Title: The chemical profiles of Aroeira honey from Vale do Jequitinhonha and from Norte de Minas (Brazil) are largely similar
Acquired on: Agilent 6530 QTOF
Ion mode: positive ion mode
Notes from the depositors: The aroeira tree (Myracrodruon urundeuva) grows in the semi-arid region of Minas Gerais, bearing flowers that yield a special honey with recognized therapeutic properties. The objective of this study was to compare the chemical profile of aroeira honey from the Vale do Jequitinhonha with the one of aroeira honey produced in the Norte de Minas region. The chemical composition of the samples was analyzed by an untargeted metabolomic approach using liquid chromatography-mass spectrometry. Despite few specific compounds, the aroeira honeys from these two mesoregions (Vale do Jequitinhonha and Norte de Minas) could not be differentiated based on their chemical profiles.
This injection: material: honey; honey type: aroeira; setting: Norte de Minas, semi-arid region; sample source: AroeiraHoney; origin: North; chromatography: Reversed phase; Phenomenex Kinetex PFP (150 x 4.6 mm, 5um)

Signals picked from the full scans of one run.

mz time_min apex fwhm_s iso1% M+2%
599.109 2.89 1.1e3 16 - -
399.079 2.89 1.0e3 10 - -
142.086 2.90 3.1e3 7 - -
146.023 2.90 2.3e3 16 - -
479.047 2.90 2.2e3 19 - -
126.970 2.90 1.8e3 22 - -
280.061 2.90 1.6e3 6 - -
212.924 2.90 1.3e3 24 - -
302.082 2.90 1.2e3 5 - -
276.142 2.90 1.2e3 8 - -
248.110 2.90 1.1e3 4 - -
453.031 2.90 1.0e3 17 - -
361.107 2.90 3.9e3 8 - -
497.056 2.90 2.7e3 21 - -
279.039 2.90 2.1e3 20 - -
332.964 2.90 1.7e3 10 - -
244.942 2.90 1.6e3 16 - -
212.056 2.90 1.4e3 5 - -
434.166 2.90 1.4e3 12 - -
353.599 2.90 9.7e2 6 - -
671.200 2.90 9.6e2 19 - -
252.958 2.91 1.7e3 8 - -
199.057 2.91 1.5e3 10 - -
254.996 2.91 1.4e3 8 - -
301.011 2.91 1.3e3 4 - -
185.005 2.91 1.3e3 7 - -
390.145 2.91 1.3e3 6 - -
432.156 2.91 1.1e3 3 - -
367.164 2.91 1.1e3 5 - -
346.149 2.91 9.8e2 7 - -
130.992 2.92 2.4e3 12 - -
529.159 2.92 1.8e3 7 - -
127.073 2.92 1.3e3 15 - -
160.098 2.92 1.0e3 8 - -
305.084 2.93 4.0e3 9 - -
280.134 2.93 3.4e3 7 24 -
313.101 2.93 2.0e3 6 - -
301.017 2.93 1.4e3 6 - -
199.017 2.93 1.4e3 5 - -
511.156 2.93 1.3e3 12 - -
333.076 2.93 1.3e3 6 - -
112.993 2.93 1.3e3 6 - -
164.986 2.93 1.2e3 6 - -
423.071 2.93 1.2e3 4 - -
120.056 2.93 1.2e3 6 - -
271.039 2.93 1.0e3 6 - -
145.123 2.93 9.7e2 6 - -
291.108 2.94 2.7e3 10 - -
141.009 2.94 1.2e3 5 - -
176.969 2.94 1.0e3 13 - -
451.147 2.94 9.4e2 5 - -
249.041 2.95 1.6e3 3 - -
273.104 2.95 1.3e3 4 - -
525.135 2.95 1.3e3 5 - -
217.119 2.95 1.3e3 8 - -
234.143 2.95 1.3e3 6 - -
223.063 2.95 1.1e3 11 - -
309.126 2.95 9.7e2 11 - -
259.081 2.96 2.6e3 12 - -
291.042 2.96 1.7e3 10 - -
180.974 2.96 1.4e3 8 - -
463.145 2.96 1.0e3 5 - -
398.205 2.96 1.0e3 6 - -
257.060 2.96 1.0e3 6 - -
185.040 2.96 2.8e3 15 - -
301.094 2.96 1.2e3 4 - -
303.120 2.97 2.8e3 16 - -
272.964 2.97 1.8e3 23 - -
205.031 2.97 1.4e3 4 - -
414.142 2.97 1.0e3 14 - -
332.139 2.97 1.0e3 3 - -
419.045 2.97 9.6e2 9 - -
427.075 2.98 1.7e3 21 - -
377.107 2.98 1.6e3 4 - -
129.054 2.98 1.3e3 8 - -
150.074 2.98 1.1e3 3 - -
123.045 2.98 1.0e3 10 - -
441.297 2.98 1.0e3 27 - -
129.014 2.98 9.4e2 6 - -
923.013 2.99 2.7e3 7 - -
122.096 2.99 2.6e3 8 - -
347.152 2.99 2.5e3 8 - -
322.148 2.99 2.2e3 13 - -
149.056 2.99 2.1e3 9 - -
437.127 2.99 2.0e3 18 - -
279.158 2.99 1.5e3 10 - -
161.059 2.99 1.4e3 22 - -
297.244 2.99 1.3e3 13 - -
318.087 2.99 1.3e3 7 - -
315.158 2.99 1.3e3 6 - -
109.101 2.99 1.2e3 11 - -
353.302 2.99 1.1e3 47 - -
239.014 2.99 9.8e2 5 - -
302.145 3.00 3.2e3 9 - -
391.284 3.00 2.3e3 25 - -
198.968 3.00 2.0e3 13 - -
525.137 3.00 1.3e3 7 - -
247.082 3.00 1.2e3 4 - -
315.153 3.00 1.1e3 6 - -
310.090 3.00 1.1e3 10 - -
442.192 3.00 1.1e3 4 - -
288.142 3.00 1.0e3 4 - -
179.072 3.00 1.0e3 4 - -
368.111 3.00 9.4e2 5 - -
288.109 3.01 2.7e3 8 - -
330.090 3.01 1.5e3 8 - -
142.991 3.01 1.4e3 11 - -
437.055 3.01 1.4e3 17 - -
329.169 3.01 1.2e3 9 - -
460.201 3.01 1.1e3 4 - -
137.965 3.01 1.0e3 8 - -
346.114 3.02 1.0e3 5 - -
510.151 3.03 2.7e3 22 - -
393.297 3.03 2.0e3 43 - -
252.956 3.03 1.7e3 9 - -
110.070 3.03 1.6e3 21 - -
258.106 3.03 1.5e3 12 - -
321.118 3.03 1.3e3 9 - -
239.018 3.03 1.1e3 3 - -
309.051 3.03 1.1e3 9 - -
298.114 3.04 2.4e3 12 - -
167.030 3.04 2.0e3 9 - -
180.972 3.04 1.4e3 15 - -
361.168 3.04 1.1e3 4 - -
415.075 3.04 1.0e3 4 - -
276.078 3.04 1.0e3 12 - -
142.946 3.04 1.0e3 12 - -
172.097 3.05 3.0e3 6 - -
145.008 3.05 1.8e3 14 - -
331.097 3.05 1.7e3 5 - -
176.967 3.05 1.4e3 11 - -
112.956 3.05 1.3e3 26 - -
113.059 3.05 1.2e3 15 - -
102.998 3.05 1.1e3 5 - -
393.100 3.06 1.8e3 27 - -
174.991 3.06 1.2e3 11 - -
122.965 3.06 1.2e3 7 - -
273.105 3.06 1.0e3 5 - -
318.151 3.06 2.3e3 7 - -
146.086 3.06 2.0e3 4 - -
144.066 3.06 2.0e3 5 - -
109.944 3.06 1.6e3 3 - -
302.085 3.06 1.3e3 8 - -
168.957 3.06 9.9e2 10 - -
407.116 3.07 3.0e3 9 - -
287.074 3.07 1.8e3 18 - -
490.153 3.07 1.6e3 18 - -
241.028 3.07 1.3e3 6 - -
377.104 3.07 1.2e3 14 - -
346.151 3.07 1.1e3 11 - -
370.109 3.08 1.7e3 4 - -
125.022 3.08 1.1e3 19 - -
271.080 3.08 9.5e2 5 - -
479.136 3.09 1.1e3 19 - -
196.062 3.09 9.4e2 4 - -
130.049 3.10 1.7e3 10 - -
119.035 3.11 3.5e3 4 - -
254.995 3.11 1.8e3 7 - -
110.009 3.11 1.4e3 20 - -
109.050 3.11 1.0e3 7 - -
219.046 3.11 9.7e2 9 - -
314.084 3.12 4.1e3 4 - -
265.023 3.12 3.7e3 26 - -
144.981 3.12 1.9e3 9 - -
172.062 3.12 1.4e3 4 - -
168.066 3.12 1.2e3 8 - -
196.953 3.12 1.1e3 15 - -
114.061 3.12 1.0e3 3 - -
156.101 3.12 9.9e2 3 - -
316.994 3.12 3.2e3 31 - -
100.931 3.12 1.7e3 7 - -
189.012 3.12 1.1e3 9 - -
187.059 3.12 1.1e3 4 - -
122.098 3.12 1.0e3 3 - -
474.158 3.13 2.3e3 9 - -
170.081 3.13 2.2e3 6 - -
141.004 3.13 1.2e3 5 - -
215.012 3.13 1.2e3 7 - -
522.218 3.13 9.7e2 14 - -
198.112 3.14 4.2e3 11 - -
363.086 3.14 2.7e3 4 - -
114.091 3.14 1.7e3 10 - -
146.081 3.14 1.4e3 9 - -
310.139 3.14 1.4e3 16 - -
332.136 3.14 1.1e3 8 - -
525.129 3.14 1.0e3 5 - -
161.067 3.15 3.8e3 10 - -
160.097 3.15 1.2e3 9 - -
465.122 3.16 1.2e3 6 - -
259.084 3.16 1.0e3 7 - -
111.044 3.17 1.4e3 7 - -
185.037 3.17 1.0e3 7 - -
179.068 3.17 1.0e3 5 - -
325.106 3.17 9.9e2 4 - -
241.944 3.17 2.4e3 146 - -
254.993 3.17 1.2e3 3 - -
441.801 3.17 1.1e3 29 - -
140.958 3.18 2.1e3 20 - -
239.013 3.18 9.8e2 17 - -
122.967 3.19 1.7e3 6 - -
